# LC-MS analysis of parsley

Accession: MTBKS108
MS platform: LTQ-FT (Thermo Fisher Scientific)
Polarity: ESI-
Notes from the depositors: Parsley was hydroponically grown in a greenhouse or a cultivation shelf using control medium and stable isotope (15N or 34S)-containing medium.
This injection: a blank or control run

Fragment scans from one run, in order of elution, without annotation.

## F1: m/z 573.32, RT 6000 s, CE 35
519.53  100; 529.05  6

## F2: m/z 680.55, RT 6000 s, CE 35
634.55  100; 633.82  48; 650.70  42; 612.26  26; 575.85  25; 663.06  23; 362.76  22; 271.30  22; 636.99  22; 492.27  17
373.05  17; 599.45  15; 618.60  13; 666.47  13

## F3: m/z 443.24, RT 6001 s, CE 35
387.42  100; 425.51  34; 353.32  33; 407.33  21; 399.44  18; 375.11  15; 389.40  14; 383.39  14; 424.73  12; 335.16  12
398.22  12; 347.48  9; 243.19  8; 258.81  6

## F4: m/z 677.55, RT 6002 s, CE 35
641.03  100; 659.21  86; 659.91  74; 631.48  63; 441.17  55; 593.20  51; 634.34  51; 495.32  50; 477.53  46; 633.39  42
297.24  40; 434.14  38; 619.91  31; 613.23  29

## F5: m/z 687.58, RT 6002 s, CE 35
642.77  100; 641.69  17; 434.83  6; 581.17  5

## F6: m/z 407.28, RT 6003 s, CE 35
389.36  100

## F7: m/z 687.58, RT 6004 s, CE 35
642.76  100; 642.06  33

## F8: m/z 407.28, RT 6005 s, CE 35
389.39  100

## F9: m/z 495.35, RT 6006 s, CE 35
431.07  100; 477.47  24; 478.54  9; 495.35  7; 479.39  7; 241.00  5; 433.55  5; 451.57  4

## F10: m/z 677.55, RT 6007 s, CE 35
660.67  100; 660.04  70; 616.16  39; 633.82  39; 621.33  37; 632.25  30; 619.88  30; 663.41  27; 422.40  19; 551.04  19
634.76  18; 661.70  16; 646.64  14; 677.86  14

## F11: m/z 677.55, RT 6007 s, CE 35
660.78  100; 633.55  68; 661.72  62; 271.27  47; 643.35  44; 632.76  40; 617.79  39; 621.67  37; 605.45  34; 630.71  30
625.61  26; 533.26  26; 507.40  21; 627.87  20

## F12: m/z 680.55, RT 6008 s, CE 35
634.33  100; 662.04  92; 636.40  31; 622.02  30; 605.39  26; 611.96  20; 503.66  18; 637.13  17; 443.54  16; 599.57  15
478.16  15; 271.72  15; 565.33  15; 680.43  14

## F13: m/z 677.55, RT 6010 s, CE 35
632.28  100; 660.32  67; 512.95  53; 613.98  46; 606.26  37; 633.27  35; 663.53  35; 634.25  33; 580.21  32; 289.18  29
616.77  27; 601.03  24; 411.00  23; 642.41  23

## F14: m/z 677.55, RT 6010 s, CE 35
661.52  100; 633.04  49; 616.79  35; 643.55  33; 662.77  22; 636.14  21; 271.36  17; 625.86  15; 621.47  13; 617.57  12
403.58  12; 607.36  11; 620.82  11; 538.53  11

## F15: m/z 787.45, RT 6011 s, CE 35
456.18  100; 457.23  55; 454.44  18; 751.56  17; 769.34  16; 749.54  13; 742.51  4; 441.46  4

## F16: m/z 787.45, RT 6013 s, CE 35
456.26  100; 457.23  52; 751.63  19; 749.63  17; 455.53  12; 454.39  8; 750.54  6; 741.46  5

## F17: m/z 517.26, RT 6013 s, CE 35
463.32  100; 499.22  11; 471.32  6; 473.23  5

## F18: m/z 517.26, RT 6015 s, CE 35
463.40  100; 473.39  14; 475.49  12; 499.43  11; 471.20  6; 481.14  5; 459.42  4

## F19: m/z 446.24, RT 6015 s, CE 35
427.57  100; 382.00  91; 431.26  85; 410.02  81; 389.31  58; 372.35  35; 407.40  34; 429.46  34; 402.43  29; 408.37  26
319.39  24; 354.20  21; 235.07  19; 430.40  17

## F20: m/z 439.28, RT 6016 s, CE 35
423.41  100; 397.36  88; 422.60  51; 381.38  32; 379.48  20; 373.29  18; 395.30  16; 405.20  16; 396.47  15; 385.45  13
369.54  13; 389.31  10; 414.38  9; 377.48  9

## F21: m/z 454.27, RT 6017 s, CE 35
408.47  100; 407.52  20; 436.15  5

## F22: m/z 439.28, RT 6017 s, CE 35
423.36  100; 397.04  53; 381.40  30; 394.99  25; 405.43  25; 351.43  15; 377.16  13; 387.28  13; 357.22  13; 379.24  12
241.13  12; 413.19  9; 395.75  9; 333.31  9

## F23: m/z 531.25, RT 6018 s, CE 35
496.37  100; 514.36  31; 513.28  29; 495.70  28; 341.12  19; 284.99  18; 244.04  16; 242.90  16; 326.95  13; 257.96  11
487.59  11; 355.05  10; 411.31  9; 271.17  9

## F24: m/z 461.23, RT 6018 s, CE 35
443.17  100; 445.41  76; 417.49  49; 389.49  34; 416.50  31; 444.66  31; 446.58  24; 433.39  24; 407.44  23; 441.19  20
367.33  19; 415.21  18; 425.40  17; 457.32  17

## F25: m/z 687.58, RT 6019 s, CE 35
641.69  100

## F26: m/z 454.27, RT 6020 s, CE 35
408.45  100; 407.45  45; 436.14  6

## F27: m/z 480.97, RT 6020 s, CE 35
281.11  100; 434.46  79; 331.05  72; 463.47  63; 462.39  48; 449.35  41; 168.98  29; 435.44  27; 436.35  24; 212.91  20
445.31  17; 418.37  16; 219.01  15; 419.55  14

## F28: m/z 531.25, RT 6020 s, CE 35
496.21  100; 513.44  35; 487.38  16; 242.97  14; 514.42  9; 477.48  7; 326.98  6; 257.95  6; 470.75  6; 494.35  6
244.04  6; 383.17  6; 431.32  5; 481.00  5

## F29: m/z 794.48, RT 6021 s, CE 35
750.54  100; 749.55  26; 732.18  8

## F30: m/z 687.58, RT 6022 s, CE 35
641.72  100

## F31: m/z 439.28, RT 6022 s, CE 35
421.38  100; 395.44  54; 403.30  35; 379.40  22; 367.19  21; 357.71  17; 331.15  12; 422.27  12; 401.05  11; 402.25  10
377.52  10; 351.40  10; 423.48  8; 327.42  7

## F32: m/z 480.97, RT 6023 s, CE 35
281.11  100; 331.08  93; 434.50  68; 449.44  51; 463.35  41; 169.05  31; 462.41  26; 437.29  18; 218.99  16; 436.28  11
435.30  9; 444.29  9; 419.40  9; 451.42  8

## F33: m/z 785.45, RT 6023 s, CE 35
454.23  100; 455.22  33; 749.52  15; 748.52  9

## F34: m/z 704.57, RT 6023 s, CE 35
686.70  100; 685.69  77; 668.59  44; 688.66  41; 687.49  27; 658.26  24; 704.32  18; 449.25  17; 669.60  16; 636.39  14
660.74  12; 644.24  10; 643.09  9; 371.42  9

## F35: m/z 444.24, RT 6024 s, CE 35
407.34  100; 387.43  83; 388.50  56; 425.37  56; 408.21  28; 398.09  23; 399.40  21; 389.38  18; 354.42  14; 390.46  14
400.48  12; 355.52  12; 337.49  11; 426.32  10

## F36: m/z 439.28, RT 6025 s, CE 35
421.48  100; 395.31  60; 403.39  47; 349.16  38; 420.53  27; 393.36  24; 401.51  21; 385.20  17; 331.18  17; 377.44  17
383.28  17; 231.10  14; 379.46  13; 355.10  11

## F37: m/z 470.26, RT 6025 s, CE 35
426.30  100; 451.35  40; 452.29  32; 453.31  8; 395.51  6

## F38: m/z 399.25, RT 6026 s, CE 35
343.47  100; 381.22  54; 381.86  48; 363.11  31; 325.53  30; 345.16  26; 352.51  21; 355.27  14; 341.46  10; 361.24  10
297.18  9; 353.31  8; 339.54  8; 327.47  8

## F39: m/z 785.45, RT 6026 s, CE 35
454.21  100; 455.22  30; 748.53  13; 749.52  11

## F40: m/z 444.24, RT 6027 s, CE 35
387.52  100; 407.47  63; 425.28  52; 388.45  43; 408.47  34; 426.31  27; 386.84  20; 353.29  17; 355.39  16; 354.69  12
296.48  9; 399.41  8; 400.36  7; 318.42  7

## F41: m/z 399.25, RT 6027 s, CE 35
381.29  100; 325.44  87; 343.31  77; 355.12  53; 381.92  44; 362.96  43; 353.42  37; 345.28  30; 352.51  22; 327.41  15
351.57  14; 363.94  13; 305.08  13; 313.38  12

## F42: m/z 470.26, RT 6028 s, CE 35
426.38  100; 451.35  32; 452.43  28; 453.63  8; 434.14  6

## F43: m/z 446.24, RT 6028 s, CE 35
382.12  100; 401.42  80; 431.50  76; 390.52  50; 409.14  49; 410.34  46; 427.36  45; 428.08  42; 318.79  34; 389.45  33
402.74  28; 429.47  27; 209.06  25; 368.49  25

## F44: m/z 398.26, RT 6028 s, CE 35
380.14  100; 344.19  93; 354.11  84; 326.29  78; 351.58  45; 336.10  43; 314.06  21; 378.19  20; 352.33  16; 398.01  14
355.51  13; 270.21  13; 367.96  11; 257.20  11

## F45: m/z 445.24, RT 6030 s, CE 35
381.13  100; 427.22  21; 407.25  18; 388.51  15; 409.20  15; 408.46  15; 354.18  10; 353.28  9; 439.38  8; 389.54  7
391.51  7; 387.35  6; 425.96  6; 333.06  6

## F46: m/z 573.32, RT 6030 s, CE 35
519.53  100

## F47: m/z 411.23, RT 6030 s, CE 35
339.24  100; 395.53  52; 341.43  39; 369.05  38; 367.41  21; 394.61  21; 357.50  20; 353.40  20; 385.62  10; 351.55  9
408.29  8; 319.39  7; 264.49  7; 326.53  7

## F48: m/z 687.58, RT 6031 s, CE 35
643.79  100; 642.52  8; 581.11  8; 621.06  5

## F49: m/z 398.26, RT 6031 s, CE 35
326.34  100; 354.06  83; 352.31  78; 344.41  73; 351.38  67; 380.08  60; 335.97  28; 360.11  19; 333.02  15; 378.29  13
382.18  12; 333.98  11; 381.22  10; 361.69  8

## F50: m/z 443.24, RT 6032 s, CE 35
407.36  100; 387.47  56; 353.39  29; 399.19  27; 337.32  24; 335.40  21; 397.36  19; 355.31  16; 389.36  15; 424.20  14
425.10  10; 283.14  10; 385.63  9; 371.26  8

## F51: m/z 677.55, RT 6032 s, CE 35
631.00  100; 659.33  68; 615.74  39; 634.30  38; 639.45  38; 659.97  38; 482.75  35; 643.46  24; 631.85  20; 641.53  20
632.85  19; 485.48  15; 517.30  14; 421.45  14

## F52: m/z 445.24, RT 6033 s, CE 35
381.13  100; 409.40  21; 388.50  18; 353.28  18; 427.31  17; 408.56  17; 400.69  16; 429.32  16; 426.34  14; 389.36  12
237.26  7; 390.42  7; 199.07  7; 339.32  7

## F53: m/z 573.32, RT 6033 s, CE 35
519.57  100

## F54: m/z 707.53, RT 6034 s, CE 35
653.57  100; 299.34  61; 689.35  47; 661.42  40; 664.20  39; 690.43  27; 649.74  18; 671.47  15; 659.31  12; 593.52  10
297.46  10; 490.89  9; 341.42  8; 483.64  7

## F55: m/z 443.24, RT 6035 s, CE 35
387.38  100; 407.46  83; 353.43  77; 425.43  32; 399.45  29; 337.38  25; 389.65  23; 415.25  21; 424.42  18; 406.56  17
277.32  12; 355.32  12; 335.37  11; 259.39  10

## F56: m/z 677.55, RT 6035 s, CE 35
631.07  100; 641.63  50; 633.43  49; 659.72  33; 617.30  30; 659.05  27; 455.40  25; 615.70  23; 605.43  22; 467.41  21
328.30  18; 634.59  16; 391.56  16; 421.45  14

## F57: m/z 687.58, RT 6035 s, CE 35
642.73  100; 641.70  29; 581.05  5

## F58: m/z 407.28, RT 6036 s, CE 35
389.38  100

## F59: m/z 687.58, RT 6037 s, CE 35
642.73  100; 641.90  23; 581.09  8

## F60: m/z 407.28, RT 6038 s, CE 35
389.37  100

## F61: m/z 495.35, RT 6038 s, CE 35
431.11  100; 477.30  26; 479.25  11; 478.27  8; 451.34  5

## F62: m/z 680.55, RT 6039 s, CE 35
664.55  100; 651.53  94; 620.82  90; 662.48  89; 644.43  84; 605.86  83; 661.54  73; 331.25  69; 609.07  52; 550.79  50
271.43  39; 457.19  39; 642.41  38; 486.04  37

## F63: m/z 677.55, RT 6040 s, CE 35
642.61  100; 660.73  88; 632.31  47; 616.76  37; 661.71  35; 597.27  32; 615.79  31; 600.63  20; 563.16  19; 659.72  19
646.53  17; 450.26  16; 339.42  15; 422.54  14

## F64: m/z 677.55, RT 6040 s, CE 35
661.74  100; 661.05  79; 271.30  46; 633.29  31; 665.63  29; 617.81  25; 619.79  21; 625.14  18; 537.70  16; 427.08  15
634.72  15; 607.32  14; 343.36  13; 664.50  12

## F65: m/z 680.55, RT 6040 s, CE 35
662.98  100; 634.26  53; 620.41  27; 360.96  22; 644.74  22; 644.11  20; 427.59  20; 588.59  15; 636.04  12; 618.72  11
600.04  10; 271.42  10; 390.47  9; 587.16  7

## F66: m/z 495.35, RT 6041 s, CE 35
431.15  100; 477.56  14; 479.35  10; 451.51  7; 478.41  4

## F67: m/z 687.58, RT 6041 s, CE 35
643.73  100; 642.75  28; 671.30  4; 615.33  4

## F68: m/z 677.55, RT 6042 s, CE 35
634.60  100; 659.90  78; 642.66  71; 632.47  54; 615.86  49; 545.26  46; 631.52  33; 633.63  26; 672.98  26; 607.44  24
660.70  23; 616.96  21; 269.41  21; 211.14  15

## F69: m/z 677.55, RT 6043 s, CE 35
660.79  100; 661.74  85; 271.22  69; 635.31  47; 633.62  45; 640.74  39; 643.61  38; 539.47  38; 607.61  28; 611.42  28
598.44  28; 535.77  25; 605.46  20; 506.73  18

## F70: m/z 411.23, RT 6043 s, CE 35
339.36  100; 392.42  64; 393.29  48; 357.41  36; 367.37  27; 390.49  15; 391.36  13; 365.46  12; 353.34  11; 366.67  8
281.43  7; 349.56  7; 394.62  6; 395.37  5

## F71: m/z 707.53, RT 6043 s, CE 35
653.51  100; 299.41  72; 671.56  48; 688.85  29; 689.94  28; 649.86  16; 639.48  14; 661.16  11; 232.16  11; 707.43  10
673.88  9; 573.19  9; 387.49  9; 437.53  9

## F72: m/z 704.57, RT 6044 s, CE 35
686.85  100; 687.83  93; 685.92  70; 658.52  60; 668.50  49; 650.56  46; 688.81  46; 449.52  33; 448.36  31; 689.63  17
669.41  16; 450.30  12; 685.24  12; 629.78  12

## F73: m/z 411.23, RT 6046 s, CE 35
339.28  100; 392.37  74; 393.39  50; 357.38  50; 281.30  33; 365.33  18; 367.26  16; 366.57  13; 375.19  9; 391.55  9
353.28  9; 390.68  7; 394.91  6; 144.00  6

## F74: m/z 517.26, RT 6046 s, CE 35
463.47  100; 499.32  13; 475.59  6; 471.31  5; 472.50  4

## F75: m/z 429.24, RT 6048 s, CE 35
411.31  100; 341.32  80; 339.43  41; 393.30  28; 387.28  25; 385.32  21; 263.25  17; 369.40  15; 414.29  15; 143.95  14
321.45  13; 357.28  12; 261.55  11; 158.95  10

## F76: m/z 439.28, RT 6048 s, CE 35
423.40  100; 397.23  81; 422.36  21; 402.95  17; 387.32  16; 347.29  13; 405.25  13; 369.30  12; 395.36  11; 425.19  11
351.43  11; 394.59  9; 383.41  9; 298.98  9

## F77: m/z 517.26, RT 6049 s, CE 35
463.46  100; 499.43  18; 473.42  7

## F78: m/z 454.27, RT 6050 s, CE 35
408.46  100; 407.39  50; 436.16  6; 435.08  5

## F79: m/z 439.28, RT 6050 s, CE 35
423.37  100; 397.22  85; 422.34  61; 379.51  38; 405.28  38; 403.36  33; 351.48  29; 369.47  26; 387.24  24; 367.30  20
385.24  14; 235.12  13; 295.22  12; 396.23  12

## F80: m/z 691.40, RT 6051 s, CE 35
655.45  100; 644.72  38

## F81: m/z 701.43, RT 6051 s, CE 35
683.72  100; 685.71  91; 447.32  74; 684.72  45; 686.72  23; 448.42  13; 701.70  7; 449.36  7; 655.51  5; 665.56  5
681.38  5; 446.55  4

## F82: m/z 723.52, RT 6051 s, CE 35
387.44  100; 705.67  85; 686.79  44; 679.46  39; 669.55  33; 695.34  27; 706.63  21; 611.37  21; 581.30  19; 714.32  19
664.99  16; 704.73  16; 409.48  16; 685.28  16

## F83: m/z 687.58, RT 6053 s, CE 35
641.67  100

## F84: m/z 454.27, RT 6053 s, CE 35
408.36  100; 407.40  42; 436.18  4

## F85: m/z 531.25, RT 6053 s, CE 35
496.16  100; 514.30  36; 243.03  36; 513.55  35; 257.89  20; 494.48  19; 477.42  18; 495.37  15; 397.25  15; 355.27  13
479.54  11; 381.02  11; 368.94  10; 487.74  9

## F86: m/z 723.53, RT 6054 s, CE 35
705.48  100; 387.56  62; 706.16  42; 669.37  28; 297.35  26; 682.69  22; 563.60  21; 651.44  20; 339.20  19; 643.05  18
677.45  16; 610.93  16; 281.36  16; 407.37  15

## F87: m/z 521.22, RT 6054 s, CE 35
467.36  100; 503.47  25; 502.54  20; 505.58  14; 504.47  11; 477.50  8; 476.41  8; 465.33  6

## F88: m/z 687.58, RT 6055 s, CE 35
641.69  100

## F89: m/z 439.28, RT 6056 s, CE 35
421.39  100; 367.21  22; 420.44  15; 393.41  12; 401.33  11; 395.37  10; 351.19  10; 422.44  9; 376.31  7; 380.50  7
394.33  6; 403.36  6; 429.19  5; 379.16  5

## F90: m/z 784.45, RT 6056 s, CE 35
454.25  100; 455.30  31; 749.66  12; 748.60  8

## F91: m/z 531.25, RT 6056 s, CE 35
496.26  100; 513.52  86; 285.10  26; 299.32  23; 242.97  19; 244.00  17; 487.37  16; 453.24  12; 473.58  12; 281.16  11
467.32  10; 489.42  9; 514.51  9; 463.30  8
